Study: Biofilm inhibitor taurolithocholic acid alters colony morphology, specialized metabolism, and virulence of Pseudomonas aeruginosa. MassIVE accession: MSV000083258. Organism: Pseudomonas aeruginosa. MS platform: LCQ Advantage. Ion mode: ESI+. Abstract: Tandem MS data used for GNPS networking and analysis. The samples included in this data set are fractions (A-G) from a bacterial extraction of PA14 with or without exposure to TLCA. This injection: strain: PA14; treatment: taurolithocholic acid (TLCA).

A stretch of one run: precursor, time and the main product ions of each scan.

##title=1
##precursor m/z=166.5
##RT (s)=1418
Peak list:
'73.6': 6
'106.8': 6
'119.9': 55
'120.9': 4
'133.3': 23
'134.6': 22
'138.3': 6
'147.1': 6
'147.8': 13
'148.7': 36
'151.1': 17
'152.6': 100
'166.8': 14

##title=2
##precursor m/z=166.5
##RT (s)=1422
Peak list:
'98.8': 25
'104.9': 7
'119.9': 100
'121.0': 14
'123.1': 11
'133.2': 13
'134.0': 39
'134.7': 98
'137.0': 12
'137.9': 6
'148.0': 34
'148.8': 41
'151.5': 18
'152.5': 77
'166.6': 67

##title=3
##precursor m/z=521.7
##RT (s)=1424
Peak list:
'175.2': 9
'312.6': 8
'324.6': 13
'328.9': 7
'409.5': 51
'416.9': 12
'453.2': 5
'464.5': 20
'485.7': 10
'489.1': 49
'492.0': 13
'496.7': 34
'498.0': 33
'504.0': 18
'504.7': 100
'507.3': 6
'512.0': 68
'512.8': 23
'521.9': 37

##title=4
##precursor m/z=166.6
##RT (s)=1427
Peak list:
'80.6': 8
'119.8': 100
'132.5': 10
'133.7': 6
'134.7': 90
'138.7': 5
'147.7': 37
'148.8': 82
'150.2': 7
'152.4': 69

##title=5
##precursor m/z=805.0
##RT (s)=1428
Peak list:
'395.7': 5
'413.0': 100
'414.0': 88
'476.7': 4
'546.9': 4
'623.8': 5
'786.3': 4
'795.0': 9
'805.4': 7

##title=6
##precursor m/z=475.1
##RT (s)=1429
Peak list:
'317.0': 5
'333.7': 13
'334.5': 56
'347.2': 5
'348.5': 26
'349.3': 6
'351.1': 31
'352.2': 100
'362.1': 17
'362.8': 29
'363.6': 7
'365.7': 8
'366.3': 60
'378.1': 8
'379.9': 68
'380.6': 50
'383.7': 7
'393.5': 14
'394.4': 91
'396.7': 6
'406.4': 8
'408.6': 4
'427.2': 4
'474.9': 60

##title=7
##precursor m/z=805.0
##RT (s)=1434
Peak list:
'413.0': 100
'413.9': 95
'431.8': 9
'492.5': 4
'677.2': 6
'740.6': 7
'783.2': 6

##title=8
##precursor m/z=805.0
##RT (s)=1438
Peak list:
'412.9': 100
'413.9': 83
'608.7': 8
'778.0': 8
'805.2': 6

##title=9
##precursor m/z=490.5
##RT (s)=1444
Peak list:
'266.6': 30
'283.4': 8
'297.9': 21
'310.1': 8
'350.2': 10
'362.6': 8
'378.1': 69
'378.9': 62
'382.2': 20
'388.2': 7
'390.8': 14
'395.3': 16
'396.3': 20
'410.3': 25
'419.1': 9
'422.1': 24
'440.9': 14
'444.9': 24
'454.0': 4
'455.0': 9
'471.8': 7
'476.9': 46
'490.9': 100

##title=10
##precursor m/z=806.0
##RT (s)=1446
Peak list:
'234.7': 5
'413.0': 54
'414.1': 100
'415.0': 51
'488.9': 22
'563.8': 14
'631.0': 7
'651.9': 7
'664.4': 4
'674.9': 9
'675.7': 9
'690.9': 10
'696.5': 13
'705.0': 7
'734.7': 9
'737.7': 6
'742.5': 11
'750.1': 11
'756.1': 39
'759.9': 8
'785.1': 9

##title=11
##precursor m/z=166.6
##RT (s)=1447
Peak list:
'78.8': 5
'83.3': 6
'92.5': 6
'119.9': 100
'120.8': 5
'132.4': 8
'133.5': 9
'134.6': 43
'138.0': 6
'148.8': 26
'151.8': 11
'152.5': 64
'166.8': 23

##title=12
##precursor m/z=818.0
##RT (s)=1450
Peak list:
'332.0': 8
'384.0': 81
'621.0': 32
'681.9': 9
'685.2': 100
'729.5': 21
'750.0': 25
'772.3': 11
'785.4': 33
'798.9': 66
'799.8': 26
'802.2': 4
'815.8': 42

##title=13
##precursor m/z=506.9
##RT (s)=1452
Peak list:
'282.9': 16
'358.9': 31
'377.0': 80
'379.3': 61
'385.7': 13
'390.4': 87
'392.0': 26
'400.0': 10
'403.8': 33
'405.7': 24
'434.0': 30
'435.4': 5
'451.4': 44
'468.0': 14
'471.1': 25
'476.8': 17
'480.2': 32
'487.8': 8
'489.1': 100
'489.9': 23
'502.3': 88
'506.9': 45

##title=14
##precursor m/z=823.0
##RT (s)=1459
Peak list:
'370.4': 10
'450.2': 40
'514.7': 18
'659.2': 25
'672.3': 7
'679.0': 12
'710.0': 15
'718.1': 76
'729.5': 12
'774.0': 31
'776.2': 10
'791.2': 8
'804.5': 16
'807.8': 45
'823.1': 100

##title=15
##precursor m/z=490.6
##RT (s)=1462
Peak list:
'178.2': 12
'266.5': 100
'283.1': 5
'284.0': 17
'313.4': 21
'350.7': 8
'377.9': 18
'378.8': 12
'388.7': 20
'394.5': 23
'408.6': 8
'409.4': 4
'410.3': 25
'417.4': 8
'433.0': 22
'434.6': 9
'468.0': 32
'472.4': 7
'482.8': 9

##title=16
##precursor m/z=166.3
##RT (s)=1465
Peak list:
'106.8': 11
'119.8': 100
'123.7': 5
'133.5': 10
'134.6': 16
'138.7': 22
'147.6': 12
'148.9': 24
'149.6': 14
'151.3': 27
'152.5': 21

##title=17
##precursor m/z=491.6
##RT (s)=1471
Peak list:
'222.6': 17
'241.9': 12
'246.8': 8
'266.6': 56
'267.7': 23
'280.6': 28
'297.8': 15
'332.6': 6
'334.5': 7
'366.2': 39
'378.7': 100
'379.8': 24
'394.6': 7
'396.0': 9
'397.0': 5
'406.4': 7
'408.0': 10
'408.9': 13
'410.2': 10
'411.0': 46
'411.7': 6
'418.9': 19
'443.2': 28
'444.6': 16
'463.3': 18
'474.3': 11
'475.1': 4
'483.7': 21

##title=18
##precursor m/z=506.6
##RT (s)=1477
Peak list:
'337.5': 15
'351.6': 30
'382.3': 100
'412.6': 36
'420.0': 45
'422.4': 30
'460.7': 12
'469.7': 15
'473.9': 28
'478.5': 45
'489.2': 20
'506.9': 83

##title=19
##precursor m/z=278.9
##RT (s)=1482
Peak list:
'135.7': 5
'148.6': 36
'166.6': 53
'184.3': 9
'204.4': 100
'232.4': 4
'250.2': 13
'262.7': 8
'264.4': 17
'278.9': 12

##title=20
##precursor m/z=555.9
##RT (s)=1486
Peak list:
'236.9': 33
'259.7': 21
'270.4': 41
'284.1': 54
'326.9': 26
'361.5': 40
'375.5': 45
'422.9': 25
'426.3': 85
'442.6': 36
'454.5': 27
'483.9': 17
'491.9': 26
'496.6': 60
'513.1': 76
'520.3': 35
'524.9': 11
'527.6': 69
'532.0': 73
'535.0': 40
'538.4': 100
'539.1': 84
'542.3': 49
'546.0': 28
'546.7': 43
'556.0': 20

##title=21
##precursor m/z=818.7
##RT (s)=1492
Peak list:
'519.0': 23
'520.1': 50
'536.9': 38
'550.6': 87
'603.3': 100
'607.9': 24
'661.0': 57
'668.1': 55
'679.9': 84
'689.0': 84
'692.7': 87
'703.6': 23
'750.6': 49
'772.1': 41
'772.9': 94
'773.8': 69
'782.1': 18
'790.0': 6
'799.3': 9
'804.7': 33
'811.9': 55

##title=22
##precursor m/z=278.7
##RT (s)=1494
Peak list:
'149.0': 25
'151.6': 4
'165.9': 4
'166.5': 34
'204.5': 100
'206.7': 5
'220.9': 6
'250.4': 5
'261.0': 8

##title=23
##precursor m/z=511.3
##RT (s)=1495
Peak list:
'290.7': 21
'350.3': 68
'382.8': 23
'389.5': 40
'399.0': 22
'413.8': 100
'425.9': 7
'429.0': 12
'443.6': 23
'465.4': 37
'482.5': 57
'492.7': 68
'494.9': 71
'495.6': 49
'497.9': 29
'511.7': 11

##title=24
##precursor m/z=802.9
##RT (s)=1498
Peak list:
'390.6': 85
'395.1': 51
'536.1': 81
'595.2': 42
'650.6': 100
'660.9': 6
'689.2': 21
'694.7': 72
'696.9': 28
'704.1': 66
'712.1': 29
'718.0': 46
'731.2': 21
'739.9': 30
'756.2': 43
'784.1': 37
'798.6': 42
'801.0': 35

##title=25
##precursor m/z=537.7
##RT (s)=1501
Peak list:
'260.5': 21
'313.1': 14
'342.9': 48
'344.5': 10
'359.4': 15
'366.9': 26
'380.6': 30
'404.1': 11
'405.1': 7
'415.2': 19
'437.9': 10
'462.2': 42
'471.1': 76
'472.9': 45
'491.6': 9
'492.3': 18
'495.5': 99
'496.7': 29
'499.6': 27
'503.0': 17
'504.8': 77
'505.9': 15
'507.6': 27
'508.7': 30
'509.8': 18
'521.7': 100
'523.6': 22
'532.8': 17

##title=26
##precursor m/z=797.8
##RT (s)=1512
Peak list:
'518.8': 19
'537.0': 25
'539.4': 3
'589.9': 21
'634.0': 4
'653.1': 18
'685.3': 4
'742.8': 20
'747.9': 8
'753.7': 10
'755.3': 19
'769.4': 16
'786.4': 9
'787.7': 5
'798.0': 100

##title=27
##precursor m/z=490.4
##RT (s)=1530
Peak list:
'227.7': 12
'264.7': 6
'266.4': 18
'298.0': 4
'320.8': 6
'348.6': 7
'350.3': 6
'364.5': 7
'368.2': 6
'377.8': 28
'378.6': 100
'385.8': 8
'408.3': 13
'409.5': 11
'410.2': 8
'425.7': 10
'441.6': 10
'444.1': 17
'453.5': 7
'460.1': 9
'461.3': 8

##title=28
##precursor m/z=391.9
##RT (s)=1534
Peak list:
'148.8': 100
'166.7': 45
'180.7': 5
'259.5': 6
'260.4': 35
'261.5': 5
'278.6': 97
'279.7': 5

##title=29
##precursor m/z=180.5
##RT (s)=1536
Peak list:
'93.6': 27
'94.8': 34
'104.7': 73
'120.7': 38
'123.0': 16
'133.6': 37
'134.4': 5
'147.3': 10
'148.6': 23
'150.6': 11
'152.5': 14
'162.0': 23
'162.8': 100
'180.3': 47

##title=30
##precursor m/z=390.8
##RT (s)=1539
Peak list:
'148.9': 100
'166.7': 45
'180.6': 5
'259.8': 6
'260.5': 12
'278.6': 80
